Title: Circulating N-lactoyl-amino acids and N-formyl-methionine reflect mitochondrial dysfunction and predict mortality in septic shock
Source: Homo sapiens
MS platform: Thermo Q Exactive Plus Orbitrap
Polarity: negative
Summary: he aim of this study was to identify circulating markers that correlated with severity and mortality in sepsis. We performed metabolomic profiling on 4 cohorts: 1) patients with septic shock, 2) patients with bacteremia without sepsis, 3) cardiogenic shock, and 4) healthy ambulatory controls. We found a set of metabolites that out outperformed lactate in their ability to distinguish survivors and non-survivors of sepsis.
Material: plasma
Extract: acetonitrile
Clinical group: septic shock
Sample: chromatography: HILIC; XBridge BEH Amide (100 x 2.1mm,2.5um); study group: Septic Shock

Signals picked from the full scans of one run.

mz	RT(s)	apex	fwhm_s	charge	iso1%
189.113	156	1.3e5	12	-	-
313.002	156	1.3e5	16	-	-
570.128	156	1.3e5	6	-	-
193.035	156	1.3e5	14	-	-
216.124	156	1.2e5	14	-	-
514.285	156	1.2e5	14	-	-
169.051	156	1.2e5	13	-	-
224.039	156	1.1e5	6	-	-
224.057	156	1.0e5	12	-	-
115.945	156	9.8e4	8	-	-
220.976	156	9.8e4	10	-	-
295.130	156	9.8e4	8	-	-
309.207	156	9.0e4	31	-	-
126.092	156	8.7e4	7	-	-
339.109	156	8.6e4	18	-	-
167.108	156	8.3e4	23	-	-
216.007	156	7.7e4	12	-	-
157.992	156	7.4e4	11	-	-
96.960	156	7.4e4	12	-	-
134.025	156	7.2e4	14	-	-
139.007	157	1.4e6	14	-	-
259.028	157	1.3e6	11	1	11
444.135	157	1.2e6	10	1	26
116.929	157	1.2e6	17	-	-
85.005	157	1.1e6	96	-	-
317.124	157	1.1e6	11	1	14
172.098	157	7.8e5	11	-	-
145.014	157	7.3e5	38	-	-
128.035	157	4.3e5	17	-	-
406.072	157	4.1e5	11	1	17
347.082	157	4.1e5	10	-	-
201.113	157	4.0e5	13	-	-
333.120	157	3.9e5	11	-	-
313.093	157	3.8e5	14	-	-
100.988	157	3.3e5	16	-	-
584.113	157	3.1e5	8	-	-
143.035	157	3.0e5	14	-	-
167.046	157	2.4e5	13	-	-
594.246	157	2.2e5	18	1	39
157.051	157	2.1e5	19	-	-
325.050	157	2.1e5	20	-	-
203.129	157	1.9e5	14	-	-
263.060	157	1.9e5	26	-	-
188.093	157	1.8e5	8	-	-
263.150	157	1.7e5	11	-	-
257.013	157	1.5e5	11	-	-
241.003	157	1.4e5	14	-	-
270.045	157	1.4e5	12	-	-
164.072	157	1.4e5	11	-	-
122.976	157	1.4e5	26	-	-
265.145	157	1.4e5	11	-	-
196.062	157	1.3e5	10	-	-
117.929	157	1.2e5	18	-	-
131.035	157	1.2e5	15	-	-
158.950	157	1.2e5	10	-	-
321.011	157	1.2e5	8	-	-
223.098	157	1.1e5	13	-	-
497.276	157	1.1e5	12	-	-
200.986	157	1.1e5	8	-	-
173.082	157	1.1e5	16	-	-
429.177	157	1.0e5	15	-	-
499.292	157	9.5e4	8	-	-
271.156	157	9.5e4	28	-	-
273.025	157	9.2e4	11	-	-
234.024	157	8.7e4	6	-	-
379.101	157	8.7e4	14	-	-
275.104	157	8.6e4	16	-	-
211.134	157	7.2e4	20	-	-
180.034	158	1.1e6	11	-	-
162.023	158	1.0e6	12	-	-
257.034	158	8.8e5	10	1	10
187.061	158	7.6e5	17	-	-
170.997	158	6.1e5	12	-	-
323.019	158	4.9e5	15	-	-
473.146	158	4.4e5	18	1	28
303.055	158	4.3e5	11	-	-
257.981	158	3.9e5	14	-	-
367.104	158	3.4e5	11	-	-
270.992	158	3.3e5	11	-	-
287.992	158	2.6e5	18	-	-
592.136	158	2.3e5	10	-	-
429.213	158	2.0e5	11	-	-
524.102	158	2.0e5	13	-	-
219.124	158	1.8e5	15	-	-
154.051	158	1.7e5	10	-	-
686.200	158	1.6e5	6	-	-
185.996	158	1.6e5	16	-	-
250.943	158	1.6e5	9	-	-
136.040	158	1.4e5	13	-	-
271.166	158	1.4e5	13	-	-
261.044	158	1.3e5	25	-	-
285.008	158	1.3e5	12	-	-
271.029	158	1.2e5	11	-	-
172.041	158	1.2e5	15	-	-
377.197	158	1.1e5	11	-	-
529.252	158	1.1e5	8	-	-
291.001	158	1.1e5	9	-	-
99.046	158	1.0e5	32	-	-
196.007	158	1.0e5	17	-	-
268.065	158	1.0e5	24	-	-
270.977	158	9.8e4	13	-	-
315.042	158	9.8e4	23	-	-
125.061	158	9.7e4	11	-	-
198.023	158	9.3e4	8	-	-
289.989	158	8.6e4	17	-	-
439.161	158	8.5e4	9	-	-
215.056	158	8.4e4	11	-	-
158.046	158	6.9e4	7	-	-
259.987	158	6.8e4	16	-	-
352.104	159	1.4e6	14	1	21
161.082	159	2.8e5	14	-	-
92.023	159	2.2e5	17	-	-
566.156	159	1.9e5	12	-	-
117.051	159	1.9e5	6	-	-
977.257	159	1.8e5	13	1	57
95.014	159	1.7e5	9	-	-
216.034	159	1.7e5	13	-	-
194.068	159	1.6e5	9	-	-
259.978	159	1.3e5	16	-	-
262.112	159	1.3e5	11	-	-
167.035	159	1.3e5	41	-	-
179.035	159	1.3e5	15	-	-
275.082	159	1.2e5	11	-	-
139.004	159	1.2e5	9	-	-
236.971	159	1.2e5	17	-	-
161.056	159	1.2e5	11	-	-
112.041	159	1.1e5	14	-	-
246.032	159	7.5e4	9	-	-
359.135	159	7.3e4	6	-	-
137.036	160	6.6e5	11	-	-
680.152	160	4.7e5	12	1	39
199.098	160	2.7e5	15	-	-
230.049	160	2.6e5	11	-	-
277.020	160	2.5e5	8	-	-
289.003	160	1.6e5	15	-	-
112.004	160	1.5e5	11	-	-
267.091	160	1.4e5	27	-	-
155.108	160	1.2e5	13	-	-
507.224	160	8.9e4	9	-	-
171.030	160	6.9e4	11	-	-
244.119	160	6.5e4	8	-	-
295.031	162	7.2e5	7	-	-
185.068	162	7.1e5	12	-	-
523.204	162	6.1e5	14	1	26
142.062	162	3.6e5	12	-	-
246.081	162	2.1e5	8	-	-
400.089	162	1.4e5	13	-	-
155.035	162	1.1e5	21	-	-
87.013	162	1.0e5	15	-	-
294.047	162	1.0e5	5	-	-
337.093	162	9.0e4	26	-	-
428.120	162	8.8e4	11	-	-
382.078	162	7.1e4	7	-	-
210.044	163	7.4e5	12	-	-
150.056	163	3.3e5	14	-	-
87.006	163	2.8e5	12	-	-
122.061	163	1.3e5	8	-	-
136.892	163	7.4e4	9	-	-
197.022	164	5.1e5	9	-	-
209.068	164	4.8e5	19	1	15
222.041	164	3.5e5	13	-	-
125.036	164	3.2e5	13	-	-
117.051	164	2.9e5	6	-	-
386.073	164	2.7e5	9	-	-
560.108	164	2.3e5	14	-	-
250.109	164	1.8e5	14	-	-
200.129	164	1.7e5	24	-	-
127.001	164	1.1e5	15	-	-
166.027	164	1.1e5	9	-	-
111.082	164	9.8e4	25	-	-
576.141	164	9.5e4	15	-	-
401.095	164	8.5e4	9	-	-
122.036	164	7.8e4	23	-	-
161.046	165	1.2e6	38	-	-
165.078	165	1.1e6	14	1	7
226.013	165	7.8e5	12	1	8
208.986	165	7.4e5	13	1	7
152.072	165	6.3e5	14	-	-
461.178	165	4.8e5	13	1	20
258.044	165	4.4e5	24	-	-
165.092	165	3.3e5	23	-	-
233.031	165	3.0e5	37	-	-
384.094	165	2.7e5	12	-	-
437.062	165	2.3e5	9	-	-
205.035	165	2.1e5	11	-	-
186.114	165	1.9e5	26	-	-
368.062	165	1.8e5	9	-	-
308.071	165	1.8e5	19	-	-
199.019	165	1.7e5	11	-	-
347.026	165	1.2e5	9	-	-
598.123	165	1.2e5	9	-	-
137.083	165	1.2e5	13	-	-
443.168	165	8.0e4	12	-	-
203.027	165	7.4e4	15	-	-
140.047	166	3.7e5	11	-	-
197.007	166	3.1e5	14	-	-
125.024	166	1.7e5	22	-	-
126.067	166	1.6e5	12	-	-
450.072	166	1.6e5	8	-	-
293.055	166	8.5e4	7	-	-
